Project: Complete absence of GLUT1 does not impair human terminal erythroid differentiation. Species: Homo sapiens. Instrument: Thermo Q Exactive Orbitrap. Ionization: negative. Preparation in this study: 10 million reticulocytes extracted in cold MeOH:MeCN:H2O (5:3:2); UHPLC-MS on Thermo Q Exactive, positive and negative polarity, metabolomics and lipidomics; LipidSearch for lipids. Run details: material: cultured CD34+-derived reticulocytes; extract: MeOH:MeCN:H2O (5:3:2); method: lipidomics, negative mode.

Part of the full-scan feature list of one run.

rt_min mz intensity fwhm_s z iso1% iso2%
4.40 223.1450 1.5e4 3 - - -
4.40 383.3171 1.5e4 5 - - -
4.40 341.2334 2.1e4 51 - - -
4.40 398.1159 1.8e4 8 - - -
4.40 399.2391 1.5e4 6 - - -
4.41 417.2132 2.6e4 62 - - -
4.41 375.1665 2.1e4 23 - - -
4.41 594.1238 1.6e4 13 - - -
4.41 495.2160 1.6e4 4 - - -
4.42 265.1483 1.2e5 71 - - -
4.42 414.1587 3.8e4 58 - - -
4.42 418.1958 3.5e4 66 - - -
4.42 415.1980 2.6e4 39 - - -
4.42 355.2858 2.2e4 15 - - -
4.42 383.2808 1.8e4 10 - - -
4.42 220.9203 1.7e4 4 - - -
4.42 333.1559 1.6e4 23 - - -
4.42 339.2003 9.3e4 68 - - -
4.42 145.8644 3.4e4 5 - - -
4.42 170.8867 3.3e4 41 - - -
4.42 431.2292 2.7e4 59 - - -
4.42 389.1825 2.6e4 63 - - -
4.42 393.1477 2.4e4 54 - - -
4.42 537.3832 2.0e4 7 - - -
4.42 347.1715 1.8e4 3 - - -
4.42 269.1034 1.8e4 12 - - -
4.42 536.4072 1.5e4 4 - - -
4.43 393.9447 2.4e4 32 - - -
4.43 147.8598 2.3e4 52 - - -
4.43 269.1761 2.3e4 25 - - -
4.43 397.3327 2.2e4 64 - - -
4.43 299.2232 2.0e4 19 - - -
4.43 317.1971 1.6e4 8 - - -
4.43 229.0715 1.5e4 3 - - -
4.44 489.2499 5.5e4 75 - - -
4.44 438.1773 5.3e4 68 - - -
4.44 359.1716 3.5e4 62 - - -
4.44 271.1554 2.1e4 30 - - -
4.44 876.1462 1.9e4 4 - - -
4.44 453.3953 1.5e4 7 - - -
4.45 455.1659 2.6e4 65 - - -
4.45 421.1874 2.1e4 23 - - -
4.45 266.1516 1.9e4 17 - - -
4.46 477.2139 7.5e4 71 - - -
4.46 313.1659 3.7e4 67 - - -
4.46 327.1814 2.4e4 59 - - -
4.46 287.1865 1.8e4 2 - - -
4.46 241.9730 1.4e4 9 - - -
4.46 255.1603 2.3e4 43 - - -
4.46 473.2395 1.8e4 12 - - -
4.46 251.1290 1.6e4 5 - - -
4.46 253.1810 1.5e4 5 - - -
4.47 453.1690 8.5e4 68 - - -
4.47 304.0862 4.5e4 65 - - -
4.47 387.2030 3.4e4 72 - - -
4.47 145.8641 2.8e4 2 - - -
4.47 313.2388 2.7e4 65 - - -
4.47 485.0037 2.6e4 28 - - -
4.47 285.1346 2.6e4 60 - - -
4.47 401.2185 2.4e4 56 - - -
4.47 340.2035 2.3e4 52 - - -
4.47 227.9896 1.7e4 3 - - -
4.47 195.1021 1.4e4 5 - - -
4.47 314.0785 1.3e4 4 - - -
4.48 137.0266 4.7e4 67 - - -
4.49 275.1504 2.5e4 60 - - -
4.49 343.2128 2.0e4 6 - - -
4.49 381.3742 1.7e4 5 - - -
4.49 587.3409 1.7e4 6 - - -
4.49 325.1665 1.6e4 15 - - -
4.49 744.1412 1.6e4 6 - - -
4.49 357.1561 2.1e4 40 - - -
4.49 495.2160 1.6e4 3 - - -
4.49 171.8845 1.6e4 8 - - -
4.50 719.3446 2.6e4 59 - - -
4.50 355.1768 2.0e4 15 - - -
4.50 130.9950 1.6e4 12 - - -
4.50 347.1715 1.6e4 4 - - -
4.51 373.1873 3.4e4 74 - - -
4.51 337.0229 1.9e4 9 - - -
4.51 425.3642 1.9e4 27 - - -
4.52 271.1190 5.1e4 70 - - -
4.52 181.0533 4.1e4 70 - - -
4.52 391.2863 3.9e4 74 - - -
4.52 145.8643 3.5e4 3 - - -
4.52 207.1387 3.3e4 76 - - -
4.52 371.1717 2.5e4 56 - - -
4.52 761.3913 2.3e4 43 - - -
4.52 320.9973 2.2e4 28 - - -
4.52 169.0498 2.1e4 10 - - -
4.52 229.0715 1.6e4 5 - - -
4.52 285.0983 1.6e4 6 - - -
4.52 398.1159 1.5e4 14 - - -
4.52 287.1140 3.6e4 73 - - -
4.52 415.2342 2.5e4 55 - - -
4.52 298.2471 1.8e4 16 - - -
4.52 534.3544 1.8e4 9 - - -
4.52 229.1808 1.6e4 16 - - -
4.52 167.0705 1.6e4 14 - - -
4.52 299.0444 1.6e4 3 - - -
4.52 773.6345 1.5e4 11 - - -
4.53 412.1617 1.1e5 61 - - -
4.53 221.0815 4.2e4 73 - - -
4.53 257.1760 2.9e4 60 - - -
4.53 313.1298 2.8e4 50 - - -
4.53 273.0982 2.7e4 65 - - -
4.53 297.1346 2.1e4 35 - - -
4.53 490.2535 1.9e4 6 - - -
4.53 191.1072 1.8e4 24 - - -
4.53 423.4212 1.6e4 5 - - -
4.53 818.5923 1.6e4 9 - - -
4.54 429.2134 2.6e4 63 - - -
4.54 243.9675 2.5e4 34 - - -
4.54 237.0914 2.2e4 13 - - -
4.54 413.2186 2.1e4 18 - - -
4.54 291.1605 1.9e4 9 - - -
4.54 167.0372 1.5e4 4 - - -
4.54 326.1881 3.6e4 66 - - -
4.54 145.8644 3.5e4 5 - - -
4.54 387.1669 2.4e4 28 - - -
4.54 139.0753 1.4e4 6 - - -
4.55 403.0004 3.0e4 33 - - -
4.55 269.1396 2.2e4 38 - - -
4.55 341.1736 2.1e4 13 - - -
4.55 311.2231 1.8e4 15 - - -
4.55 375.2019 1.5e4 3 - - -
4.56 343.1404 2.6e4 63 - - -
4.56 240.0585 2.1e4 24 - - -
4.56 231.1237 2.0e4 45 - - -
4.56 383.2809 1.8e4 3 - - -
4.56 649.0099 1.8e4 12 - - -
4.56 287.1866 1.5e4 3 - - -
4.56 225.1131 2.3e4 67 - - -
4.56 317.1245 2.3e4 36 - - -
4.56 287.1504 2.3e4 58 - - -
4.56 182.0816 1.7e4 6 - - -
4.56 438.1076 1.5e4 3 - - -
4.56 357.2287 1.4e4 8 - - -
4.56 172.0971 1.3e4 3 - - -
4.57 371.2078 2.3e4 58 - - -
4.57 362.0449 2.3e4 23 - - -
4.57 236.9916 1.8e4 5 - - -
4.57 337.0230 1.7e4 7 - - -
4.57 457.2087 1.5e4 6 - - -
4.58 447.1347 3.7e4 65 - - -
4.58 289.1294 2.7e4 61 - - -
4.58 551.0329 2.4e4 18 - - -
4.58 264.9499 1.8e4 12 - - -
4.58 285.0983 1.6e4 8 - - -
4.58 253.1080 1.4e4 4 - - -
4.59 288.0309 1.5e5 89 1 11 -
4.59 297.1533 5.7e4 70 - - -
4.59 454.1723 2.5e4 56 - - -
4.59 327.2546 2.4e4 55 - - -
4.59 271.1918 2.3e4 64 - - -
4.59 1160.1691 1.8e4 16 - - -
4.59 423.3848 1.8e4 6 - - -
4.59 161.0446 1.3e4 3 - - -
4.60 567.2974 3.4e4 69 - - -
4.60 243.0874 2.3e4 60 - - -
4.60 325.3114 1.7e4 11 - - -
4.60 317.0590 1.7e4 4 - - -
4.60 201.1491 1.4e4 6 - - -
4.61 437.2085 6.1e4 74 - - -
4.61 317.1607 3.8e4 72 - - -
4.61 299.1866 3.0e4 69 - - -
4.61 453.3953 1.9e4 11 - - -
4.61 330.2920 1.6e4 13 - - -
4.61 227.9896 1.5e4 17 - - -
4.62 331.1404 3.6e4 70 - - -
4.62 303.1450 1.9e4 12 - - -
4.62 459.2245 1.8e4 16 - - -
4.62 389.2186 1.4e4 6 - - -
4.62 337.2370 1.4e4 5 - - -
4.62 369.3014 2.6e4 66 - - -
4.62 383.3171 1.5e4 4 - - -
4.63 213.1129 2.8e4 76 - - -
4.63 490.2536 1.9e4 7 - - -
4.63 594.1233 1.7e4 7 - - -
4.63 195.1021 1.4e4 3 - - -
4.64 310.0038 2.1e4 13 - - -
4.64 347.1716 1.4e4 6 - - -
4.64 537.3825 1.3e4 3 - - -
4.65 145.8642 3.4e4 3 - - -
4.65 205.0902 2.9e4 64 - - -
4.65 329.1245 1.6e4 11 - - -
4.65 243.1965 1.5e4 3 - - -
4.65 253.1447 2.1e4 34 - - -
4.65 429.1245 1.7e4 8 - - -
4.65 355.2858 1.7e4 12 - - -
4.65 158.0813 1.5e4 6 - - -
4.66 333.1560 1.6e4 5 - - -
4.66 223.1449 1.4e4 6 - - -
4.66 223.9844 1.4e4 2 - - -
4.66 587.3406 1.4e4 4 - - -
4.67 375.2020 1.5e4 3 - - -
4.67 301.1661 2.4e4 56 - - -
4.67 369.1923 1.9e4 21 - - -
4.67 145.0859 1.8e4 22 - - -
4.67 375.1666 1.8e4 10 - - -
4.67 399.2391 1.3e4 2 - - -
4.68 166.9929 6.5e4 91 - - -
4.68 343.2128 2.1e4 8 - - -
4.68 285.1710 2.0e4 21 - - -
4.68 423.3848 1.5e4 3 - - -
4.69 257.9474 3.9e4 40 - - -
4.69 315.1815 3.3e4 63 - - -
4.69 221.9709 2.3e4 50 - - -
4.69 347.0353 1.8e4 4 - - -
4.69 245.9836 1.8e4 23 - - -
4.69 302.1482 1.6e4 6 - - -
4.69 264.9497 1.5e4 4 - - -
4.69 218.9218 3.8e4 38 - - -
4.69 374.0545 3.5e4 64 - - -
4.70 280.0244 3.2e4 68 - - -
4.70 229.0716 1.4e4 12 - - -
4.71 155.9102 4.7e4 50 - - -
4.71 249.8169 2.0e4 7 - - -
4.71 220.9203 1.9e4 8 - - -
4.71 207.0106 1.6e4 2 - - -
4.71 211.9289 1.4e5 75 - - -
4.71 193.8535 1.0e5 50 - - -
4.71 244.9653 9.6e4 42 - - -
4.71 143.8675 7.2e4 68 - - -
4.71 220.8727 6.8e4 43 - - -
4.71 187.8841 4.6e4 66 - - -
4.71 157.9073 4.1e4 52 - - -
4.71 145.8645 3.9e4 5 - - -
4.71 197.9059 3.8e4 28 - - -
4.71 214.9034 3.6e4 31 - - -
4.71 377.0861 2.6e4 4 - - -
4.71 247.8200 2.1e4 5 - - -
4.71 194.8771 1.6e4 4 - - -
4.72 192.9581 1.8e5 5 - - -
4.72 210.9310 1.6e5 32 - - -
4.72 219.9773 1.3e5 5 - - -
4.72 192.8558 1.0e5 71 - - -
4.72 176.9803 9.2e4 4 - - -
4.72 144.8653 7.7e4 73 - - -
4.72 195.9326 7.1e4 5 - - -
4.72 194.9551 7.1e4 4 - - -
4.72 237.9502 5.8e4 32 - - -
4.72 146.8624 5.7e4 72 - - -
4.72 203.9996 5.4e4 4 - - -
4.72 204.9241 5.4e4 4 - - -
4.72 213.9259 5.0e4 71 - - -
4.72 222.9518 4.9e4 25 - - -
4.72 213.9055 4.7e4 32 - - -
4.72 186.8863 4.6e4 13 - - -
4.72 220.9957 4.6e4 3 - - -
4.72 179.9548 3.9e4 6 - - -
4.72 434.2187 3.8e4 12 - - -
4.72 177.9049 3.8e4 3 - - -
4.72 188.8832 3.0e4 25 - - -
4.72 249.8921 2.9e4 31 - - -
4.72 214.9237 2.8e4 34 - - -
4.72 179.9021 2.7e4 2 - - -
4.72 202.9869 2.7e4 4 - - -
4.72 132.8667 2.6e4 5 - - -
4.72 169.8334 2.5e4 3 - - -
4.72 152.9356 2.3e4 3 - - -
4.72 197.9296 2.2e4 8 - - -
4.72 215.9017 2.2e4 28 - - -
4.72 154.9328 2.1e4 2 - - -
4.72 219.8753 2.0e4 17 - - -
4.72 127.8724 1.9e4 11 - - -
4.72 181.9520 1.8e4 4 - - -
4.72 293.9327 1.6e4 3 - - -
4.72 134.8640 1.6e4 4 - - -
4.73 190.8587 1.5e5 72 - - -
4.73 174.8282 1.2e5 4 - - -
4.73 212.9271 8.9e4 32 - - -
4.73 197.8517 8.2e4 5 - - -
4.73 195.8547 7.5e4 3 - - -
4.73 217.8779 5.5e4 5 - - -
4.73 244.8970 4.9e4 2 - - -
4.73 231.9434 4.7e4 6 - - -
4.73 178.9776 4.2e4 5 - - -
4.73 176.8255 4.0e4 4 - - -
4.73 271.9411 4.0e4 4 - - -
4.73 199.8494 3.7e4 4 - - -
4.73 295.8202 2.9e4 2 - - -
4.73 322.8392 2.7e4 2 - - -
4.73 392.9654 2.7e4 3 - - -
4.73 171.8845 2.7e4 7 - - -
4.73 274.9622 2.6e4 3 - - -
4.73 211.9191 2.5e4 4 - - -
4.73 320.8422 2.4e4 2 - - -
4.73 301.9811 2.4e4 2 - - -
4.73 175.9617 1.8e4 2 - - -
4.73 393.9628 1.5e4 2 - - -
4.74 299.0065 1.2e5 3 - - -
4.74 283.0290 8.9e4 3 - - -
4.74 238.9688 8.4e4 11 - - -
4.74 236.9920 7.1e4 3 - - -
4.74 341.1093 5.1e4 5 - - -
4.74 381.0097 5.0e4 2 - - -
4.74 185.9105 4.4e4 10 - - -
4.74 365.0320 3.4e4 2 - - -
4.74 399.9798 3.0e4 2 - - -
4.74 190.9854 2.6e4 50 - - -
4.74 319.9537 2.4e4 2 - - -
4.74 292.9348 1.8e4 2 - - -
4.74 157.0348 1.8e4 3 - - -
4.74 148.9692 1.7e4 3 - - -
4.75 143.9904 1.8e5 3 - - -
4.75 316.9792 1.2e5 3 - - -
4.75 398.9823 7.5e4 3 - - -
4.75 317.9766 6.9e4 4 - - -
4.75 168.0019 5.7e4 4 - - -
4.75 280.9788 5.4e4 2 - - -
4.75 469.0297 4.5e4 3 - - -
4.75 362.9823 4.5e4 3 - - -
4.75 318.9742 4.2e4 3 - - -
4.75 480.9856 3.6e4 2 - - -
4.75 225.9943 3.5e4 2 - - -
4.75 390.0012 3.5e4 2 - - -
4.75 400.9775 3.3e4 3 - - -
4.75 182.9207 2.7e4 4 - - -
4.75 198.9752 2.6e4 3 - - -
4.75 320.9719 2.4e4 2 - - -
4.75 307.9980 2.3e4 2 - - -
4.75 337.2369 2.1e4 7 - - -
4.75 444.9854 1.8e4 2 - - -
4.75 374.9380 1.7e4 2 - - -
4.75 472.0045 1.5e4 2 - - -
4.76 387.0267 1.2e5 3 - - -
4.76 282.9485 5.9e4 3 - - -
4.76 181.9371 4.7e4 1 - - -
4.76 180.9229 4.1e4 5 - - -
4.76 305.0598 3.9e4 2 - - -
4.76 345.0159 3.6e4 6 - - -
4.76 154.9465 2.7e4 3 - - -
4.76 240.9785 2.5e4 2 - - -
4.76 239.9457 2.5e4 27 - - -
4.76 460.2449 2.3e4 6 - - -
4.76 181.0089 2.3e4 4 - - -
4.76 285.9231 2.2e4 4 - - -
4.76 244.9528 2.2e4 9 - - -
4.76 172.9572 2.0e4 2 - - -
4.76 387.0627 1.8e4 2 - - -
4.76 174.9536 1.7e4 5 - - -
4.76 263.0129 1.7e4 2 - - -
4.76 196.9939 1.7e4 2 - - -
4.76 427.0189 1.6e4 6 - - -
4.76 174.0013 1.4e4 3 - - -
4.76 176.9486 3.4e4 2 - - -
4.76 236.9160 3.1e4 3 - - -
4.76 818.5924 2.6e4 4 - - -
4.76 816.5772 1.9e4 5 - - -
4.76 217.9008 1.8e4 10 - - -
4.76 738.5090 1.2e4 5 - - -
4.77 226.9943 4.9e4 10 - - -
4.77 201.8923 3.6e4 3 - - -
4.77 183.0041 3.4e4 8 - - -
4.77 174.9333 3.0e4 6 - - -
4.77 156.9420 2.4e4 2 - - -
4.77 142.9431 1.9e4 7 - - -
4.77 161.0994 1.9e4 4 - - -
4.77 178.9442 1.5e4 2 - - -
4.77 272.8837 1.5e4 2 - - -
4.77 343.2129 9.6e3 5 - - -
4.78 277.8745 7.1e4 5 - - -
4.78 199.8966 6.6e4 3 - - -
4.78 274.8795 6.0e4 4 - - -
4.78 354.8522 2.2e4 3 - - -
4.79 196.9010 1.5e5 3 - - -
4.79 278.8713 4.3e4 5 - - -
4.79 213.0765 3.2e4 74 - - -
4.79 197.9010 2.3e4 3 - - -
4.79 387.9564 2.1e4 5 - - -
4.79 261.0981 1.2e4 7 - - -
4.79 352.8563 1.2e4 3 - - -
4.79 285.1710 1.2e4 5 - - -
4.79 185.0449 1.1e4 8 - - -
4.79 242.0055 1.1e4 6 - - -
4.79 815.1794 1.1e4 9 - - -
4.79 269.1761 9.5e3 9 - - -
4.79 231.0872 9.6e4 7 1 12 -
4.79 376.2261 5.8e4 6 1 25 -
4.79 482.2547 3.8e4 4 2 62 -
4.79 159.0653 3.3e4 13 - - -
4.79 255.2277 1.6e4 2 - - -
4.79 950.1662 1.6e4 7 - - -
4.79 275.1141 1.4e4 6 - - -
4.79 217.0713 1.4e4 7 - - -
4.79 303.1088 1.3e4 4 - - -
4.79 233.1031 1.1e4 4 - - -
4.80 380.2575 1.6e5 6 1 19 -
4.80 131.0338 2.7e4 9 - - -
4.80 221.0608 2.6e4 5 - - -
4.80 836.5454 2.6e4 7 1 56 -
4.80 263.0354 2.5e4 5 - - -
4.80 838.5607 2.3e4 5 1 51 -
4.80 247.0823 2.2e4 7 - - -
4.80 808.5145 2.0e4 6 - - -
4.80 203.0555 1.7e4 8 - - -
4.80 182.9496 1.4e4 8 - - -
4.80 490.2525 1.3e4 3 - - -
4.80 350.2104 1.2e4 3 - - -
